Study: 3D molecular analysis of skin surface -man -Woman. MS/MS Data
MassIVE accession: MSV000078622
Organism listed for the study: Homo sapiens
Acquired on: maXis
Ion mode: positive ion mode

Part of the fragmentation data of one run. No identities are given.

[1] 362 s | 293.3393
102.083 -- 4.59
102.995 -- 6.56
116.104 -- 28.86
119.891 -- 9.18
147.117 -- 10.16
160.106 -- 19.35
160.132 -- 100.00
161.074 -- 15.73
161.131 -- 18.03
193.158 -- 10.49
208.136 -- 11.47
270.196 -- 8.53
273.215 -- 13.11
275.227 -- 12.79
291.144 -- 7.87

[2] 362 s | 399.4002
173.073 -- 30.98
192.034 -- 22.53
221.267 -- 7.04
224.105 -- 22.53
271.155 -- 37.33
281.164 -- 23.94
282.250 -- 22.53
289.165 -- 17.60
296.286 -- 21.83
297.295 -- 19.71
309.925 -- 20.42
309.984 -- 17.60
319.124 -- 28.88
319.729 -- 14.78
343.138 -- 7.75
354.064 -- 31.69
356.153 -- 26.76
357.146 -- 100.00
358.148 -- 66.21
359.141 -- 30.98
360.147 -- 28.17
364.302 -- 43.65
370.140 -- 42.97
377.685 -- 16.20
396.170 -- 28.88
397.260 -- 23.24
397.301 -- 25.34

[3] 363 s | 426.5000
142.187 -- 20.21
191.172 -- 24.03
221.083 -- 14.75
222.969 -- 25.68
239.019 -- 13.12
267.117 -- 14.75
270.173 -- 13.66
284.138 -- 13.66
307.261 -- 54.11
313.216 -- 18.03
321.236 -- 18.03
322.308 -- 100.00
323.018 -- 20.76
323.309 -- 47.00
324.324 -- 33.87
336.192 -- 26.23
357.144 -- 22.95
383.180 -- 31.14
391.286 -- 24.59
396.716 -- 28.41
403.195 -- 22.39
408.124 -- 18.03
409.238 -- 22.95
411.169 -- 28.96
411.371 -- 17.48
416.963 -- 28.96
424.137 -- 21.30
424.272 -- 36.05

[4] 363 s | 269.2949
130.993 -- 27.39
169.161 -- 33.70
179.141 -- 31.60
180.077 -- 44.22
186.991 -- 45.26
193.158 -- 54.77
208.208 -- 43.17
209.108 -- 29.48
216.094 -- 48.45
221.119 -- 40.02
225.217 -- 40.02
229.117 -- 41.07
239.038 -- 47.40
245.068 -- 31.60
253.215 -- 34.74
254.220 -- 35.81
267.104 -- 27.39
267.160 -- 100.00

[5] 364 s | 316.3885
106.084 -- 100.00
139.004 -- 21.32
161.137 -- 31.97
209.036 -- 49.18
237.223 -- 34.44
243.054 -- 38.52
251.016 -- 49.18
254.956 -- 24.59
255.226 -- 26.23
259.026 -- 31.15
280.201 -- 12.29
289.916 -- 17.22
301.212 -- 22.14
311.924 -- 19.67
314.238 -- 25.41
314.319 -- 18.86

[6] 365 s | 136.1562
106.061 -- 48.20
108.071 -- 50.58
117.028 -- 20.48
121.085 -- 45.78
134.045 -- 40.96
134.077 -- 100.00
134.115 -- 66.25

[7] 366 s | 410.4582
119.108 -- 34.42
132.110 -- 58.08
133.102 -- 48.41
165.073 -- 34.42
177.006 -- 38.73
207.113 -- 51.62
245.090 -- 45.17
264.279 -- 43.04
265.877 -- 53.79
293.205 -- 46.25
295.281 -- 36.58
297.978 -- 47.33
308.287 -- 51.62
323.701 -- 44.08
350.296 -- 32.27
356.201 -- 49.50
364.184 -- 44.08
365.020 -- 52.71
367.064 -- 52.71
369.176 -- 34.42
371.169 -- 100.00
372.168 -- 24.75
375.245 -- 30.12
386.467 -- 49.50
388.806 -- 36.58
389.976 -- 27.96
393.169 -- 30.12
408.422 -- 40.87

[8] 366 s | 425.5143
130.996 -- 25.14
176.988 -- 24.04
216.190 -- 14.20
244.894 -- 22.40
271.932 -- 15.29
273.981 -- 13.66
298.741 -- 13.11
307.272 -- 14.75
322.309 -- 100.00
323.311 -- 43.71
324.310 -- 19.67
329.202 -- 19.12
333.163 -- 22.40
339.150 -- 17.49
341.168 -- 18.57
355.176 -- 21.85
357.137 -- 14.20
358.153 -- 24.04
360.945 -- 18.04
362.046 -- 10.93
365.130 -- 37.69
366.142 -- 21.85
367.141 -- 21.85
379.140 -- 13.11
383.987 -- 12.02
384.194 -- 18.57
423.240 -- 13.66
423.362 -- 21.85

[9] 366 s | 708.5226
174.080 -- 7.06
225.152 -- 7.06
331.665 -- 9.66
357.148 -- 6.44
358.156 -- 10.58
365.134 -- 100.00
366.138 -- 23.32
367.134 -- 12.12
371.174 -- 6.60
372.187 -- 8.89
389.238 -- 6.90
418.260 -- 7.06
421.020 -- 6.60
523.120 -- 6.44
613.874 -- 6.44
614.377 -- 7.06
654.395 -- 7.21
675.044 -- 7.21
678.968 -- 8.13
690.815 -- 7.06
691.657 -- 7.51
692.930 -- 7.21
701.393 -- 7.82
705.489 -- 6.75
705.806 -- 9.20
706.012 -- 7.51
706.342 -- 6.60
706.417 -- 8.59

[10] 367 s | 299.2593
99.113 -- 40.69
106.143 -- 46.53
112.026 -- 70.94
126.051 -- 48.86
163.052 -- 63.96
196.111 -- 46.53
205.124 -- 50.00
206.040 -- 22.10
209.050 -- 39.53
229.035 -- 48.86
235.195 -- 39.53
239.240 -- 59.31
258.245 -- 41.86
260.254 -- 45.35
262.967 -- 80.25
268.954 -- 41.86
276.264 -- 56.98
288.840 -- 36.04
297.239 -- 100.00

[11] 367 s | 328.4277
127.148 -- 33.33
129.070 -- 28.10
134.998 -- 23.54
173.013 -- 18.96
174.108 -- 24.18
175.144 -- 19.60
179.983 -- 32.03
189.067 -- 28.10
195.104 -- 20.91
220.114 -- 17.65
229.222 -- 28.10
239.234 -- 30.05
272.109 -- 20.91
280.297 -- 31.37
280.974 -- 17.65
281.304 -- 27.44
285.273 -- 63.38
288.978 -- 22.22
289.154 -- 20.91
294.296 -- 19.60
302.131 -- 18.96
305.293 -- 18.30
308.287 -- 10.46
310.236 -- 31.37
310.309 -- 100.00
311.310 -- 29.42
313.185 -- 33.98
326.226 -- 11.77

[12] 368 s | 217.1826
131.005 -- 83.96
155.097 -- 73.99
160.965 -- 57.99
176.974 -- 66.01
177.006 -- 89.96
177.825 -- 73.99
181.079 -- 66.01
184.085 -- 53.99
185.110 -- 51.98
192.125 -- 80.00
199.093 -- 100.00
215.056 -- 70.00
215.089 -- 75.97
